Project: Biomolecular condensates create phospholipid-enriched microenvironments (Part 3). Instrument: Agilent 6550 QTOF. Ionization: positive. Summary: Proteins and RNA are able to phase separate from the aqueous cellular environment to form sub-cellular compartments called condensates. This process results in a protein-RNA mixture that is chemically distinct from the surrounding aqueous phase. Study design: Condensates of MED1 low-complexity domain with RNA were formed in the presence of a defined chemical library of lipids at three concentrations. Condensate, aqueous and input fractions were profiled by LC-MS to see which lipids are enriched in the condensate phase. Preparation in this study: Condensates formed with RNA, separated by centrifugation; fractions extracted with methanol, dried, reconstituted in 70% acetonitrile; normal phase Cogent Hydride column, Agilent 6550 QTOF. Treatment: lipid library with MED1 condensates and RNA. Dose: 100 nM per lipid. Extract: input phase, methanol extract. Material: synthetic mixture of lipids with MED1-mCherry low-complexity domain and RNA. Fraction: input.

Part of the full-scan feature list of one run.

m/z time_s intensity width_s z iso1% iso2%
296.213 1546 3.8e4 17 - - -
342.222 1546 2.8e4 18 - - -
273.214 1546 1.7e4 17 - - -
209.074 1546 1.1e4 8 - - -
179.138 1546 1.1e4 18 - - -
99.039 1546 1.0e4 17 - - -
269.203 1546 1.0e4 18 - - -
109.060 1546 1.0e4 17 - - -
170.084 1546 9.3e3 13 - - -
255.188 1546 8.7e3 17 - - -
327.073 1546 8.4e3 11 - - -
317.078 1546 7.9e3 10 - - -
113.055 1546 7.7e3 7 - - -
123.112 1546 6.6e3 6 - - -
279.186 1547 4.8e4 17 - - -
199.164 1547 1.8e4 19 - - -
175.106 1547 1.7e4 17 - - -
358.218 1547 1.5e4 19 - - -
201.107 1547 1.3e4 13 - - -
163.106 1547 1.2e4 18 - - -
275.160 1547 1.2e4 17 - - -
249.142 1547 1.1e4 17 - - -
177.122 1547 1.1e4 17 - - -
173.082 1547 1.1e4 11 - - -
215.157 1547 9.8e3 18 - - -
331.183 1547 9.7e3 16 - - -
177.050 1547 8.9e3 17 - - -
266.251 1547 7.3e3 16 - - -
297.273 1547 6.9e3 8 - - -
268.123 1547 6.6e3 9 - - -
238.220 1548 4.5e4 17 - - -
267.153 1548 4.3e4 17 - - -
299.157 1548 3.3e4 17 - - -
162.094 1548 3.3e4 17 - - -
295.099 1548 3.2e4 19 - - -
347.178 1548 3.1e4 16 - - -
137.055 1548 2.8e4 17 - - -
138.086 1548 2.7e4 17 - - -
163.070 1548 2.5e4 17 - - -
205.081 1548 2.3e4 17 - - -
179.065 1548 1.7e4 17 - - -
181.117 1548 1.5e4 17 - - -
245.184 1548 1.4e4 17 - - -
279.224 1548 1.2e4 17 - - -
271.202 1548 1.2e4 34 - - -
236.093 1548 1.0e4 18 - - -
102.086 1548 9.8e3 17 - - -
250.182 1548 9.3e3 11 - - -
207.133 1548 9.1e3 11 - - -
239.227 1548 8.9e3 15 - - -
270.138 1548 8.8e3 15 - - -
210.151 1548 8.3e3 21 - - -
273.178 1548 8.1e3 8 - - -
101.055 1548 7.5e3 10 - - -
233.110 1548 7.2e3 11 - - -
241.211 1549 2.7e4 18 - - -
197.076 1549 2.2e4 17 - - -
267.189 1549 2.1e4 17 - - -
214.085 1549 1.9e4 18 - - -
211.092 1549 1.7e4 17 - - -
123.039 1549 1.7e4 17 - - -
247.220 1549 1.5e4 18 - - -
256.185 1549 1.4e4 19 - - -
265.209 1549 1.3e4 16 - - -
281.170 1549 1.3e4 20 - - -
211.164 1549 1.3e4 17 - - -
195.169 1549 1.2e4 16 - - -
181.154 1549 1.2e4 17 - - -
264.238 1549 1.1e4 12 - - -
223.091 1549 1.1e4 9 - - -
150.021 1549 8.9e3 6 - - -
241.173 1549 8.7e3 14 - - -
181.080 1549 8.7e3 11 - - -
191.138 1549 8.7e3 17 - - -
119.082 1549 8.3e3 11 - - -
335.143 1549 7.8e3 6 - - -
267.118 1551 4.1e4 17 - - -
215.123 1551 3.8e4 17 - - -
323.180 1551 2.4e4 17 - - -
191.101 1551 2.1e4 17 - - -
207.169 1551 1.8e4 17 - - -
155.101 1551 1.7e4 16 - - -
193.117 1551 1.6e4 17 - - -
213.107 1551 1.6e4 17 - - -
210.116 1551 1.5e4 17 - - -
242.170 1551 1.3e4 17 - - -
253.172 1551 1.3e4 17 - - -
313.141 1551 1.1e4 14 - - -
247.089 1551 1.0e4 17 - - -
167.066 1551 9.1e3 17 - - -
231.168 1551 8.7e3 18 - - -
643.166 1551 8.6e3 17 - - -
183.133 1551 8.6e3 12 - - -
115.034 1552 4.5e4 17 - - -
249.216 1552 3.8e4 17 1 23 -
249.180 1552 3.7e4 17 - - -
269.169 1552 3.7e4 17 - - -
163.034 1552 3.6e4 17 - - -
160.055 1552 3.4e4 17 - - -
219.168 1552 3.2e4 17 - - -
107.044 1552 3.2e4 17 - - -
328.207 1552 3.2e4 17 - - -
333.162 1552 3.1e4 17 - - -
247.125 1552 2.9e4 17 - - -
285.165 1552 2.8e4 18 - - -
227.154 1552 2.7e4 18 - - -
227.195 1552 2.7e4 17 - - -
291.260 1552 2.6e4 17 - - -
282.274 1552 2.3e4 17 - - -
181.044 1552 2.3e4 17 - - -
205.153 1552 2.3e4 19 - - -
187.091 1552 2.2e4 17 - - -
341.193 1552 2.1e4 17 - - -
213.180 1552 2.0e4 17 - - -
269.242 1552 1.9e4 17 - - -
195.132 1552 1.8e4 17 - - -
171.097 1552 1.7e4 17 - - -
283.261 1552 1.6e4 15 - - -
258.171 1552 1.5e4 17 - - -
189.083 1552 1.4e4 17 - - -
267.225 1552 1.2e4 17 - - -
275.251 1552 1.2e4 18 - - -
211.127 1552 1.2e4 17 - - -
187.067 1552 1.2e4 17 - - -
251.124 1552 1.2e4 18 - - -
232.149 1552 9.8e3 17 - - -
211.199 1552 9.5e3 17 - - -
153.050 1552 9.1e3 16 - - -
143.102 1552 9.0e3 17 - - -
137.091 1552 9.0e3 17 - - -
268.158 1552 8.7e3 19 - - -
280.252 1552 8.2e3 12 - - -
285.129 1552 8.0e3 11 - - -
365.167 1553 3.6e4 23 - - -
299.163 1553 3.0e4 93 - - -
270.207 1553 3.0e4 66 - - -
314.097 1553 1.6e4 93 - - -
386.255 1553 1.1e4 63 - - -
60.062 1553 9.6e3 12 - - -
344.211 1553 8.7e3 5 - - -
181.087 1553 8.7e3 10 - - -
149.054 1554 4.3e4 17 - - -
183.096 1554 2.4e4 17 - - -
213.143 1554 2.4e4 17 - - -
239.122 1554 2.4e4 15 - - -
420.328 1554 2.2e4 18 - - -
306.125 1554 2.0e4 17 - - -
127.070 1554 1.8e4 17 - - -
261.236 1554 1.7e4 18 - - -
289.243 1554 1.6e4 18 - - -
279.263 1554 1.5e4 17 - - -
261.216 1554 1.4e4 17 - - -
179.101 1554 1.4e4 17 - - -
167.101 1554 1.3e4 15 - - -
275.231 1554 1.3e4 16 - - -
121.046 1554 1.2e4 17 - - -
281.204 1554 1.1e4 18 - - -
229.174 1554 9.8e3 20 - - -
199.091 1554 9.4e3 17 - - -
121.058 1554 9.3e3 26 - - -
159.098 1554 8.6e3 20 - - -
292.270 1554 7.9e3 12 - - -
157.081 1554 7.2e3 13 - - -
204.115 1555 3.7e4 93 - - -
162.100 1555 3.6e4 93 - - -
203.141 1555 2.6e4 90 - - -
303.201 1555 2.1e4 93 - - -
214.091 1555 1.9e4 93 - - -
223.126 1555 1.7e4 37 - - -
279.269 1555 1.6e4 93 - - -
198.158 1555 1.4e4 93 - - -
353.237 1555 1.4e4 60 - - -
211.170 1555 1.3e4 93 - - -
224.123 1556 3.2e4 17 - - -
327.202 1556 3.2e4 19 - - -
261.103 1556 2.7e4 17 - - -
219.098 1556 1.8e4 13 - - -
233.185 1556 1.4e4 17 - - -
292.193 1556 1.4e4 17 - - -
217.116 1556 1.1e4 17 - - -
228.227 1556 1.1e4 17 - - -
247.163 1556 1.0e4 18 - - -
261.180 1556 9.9e3 19 - - -
190.102 1556 9.7e3 17 - - -
274.196 1556 9.1e3 12 - - -
250.107 1556 8.7e3 15 - - -
229.089 1557 1.3e4 78 - - -
223.097 1557 1.1e4 25 - - -
367.224 1557 8.9e3 9 - - -
250.189 1557 8.4e3 10 - - -
255.233 1559 2.4e4 93 - - -
210.194 1559 2.4e4 93 - - -
315.153 1559 2.1e4 26 - - -
109.102 1559 1.7e4 93 - - -
324.217 1559 1.1e4 29 - - -
247.131 1560 2.6e4 93 - - -
207.103 1560 9.5e3 5 - - -
210.157 1560 8.9e3 13 - - -
638.099 1560 8.2e3 20 - - -
296.218 1561 3.9e4 93 1 25 -
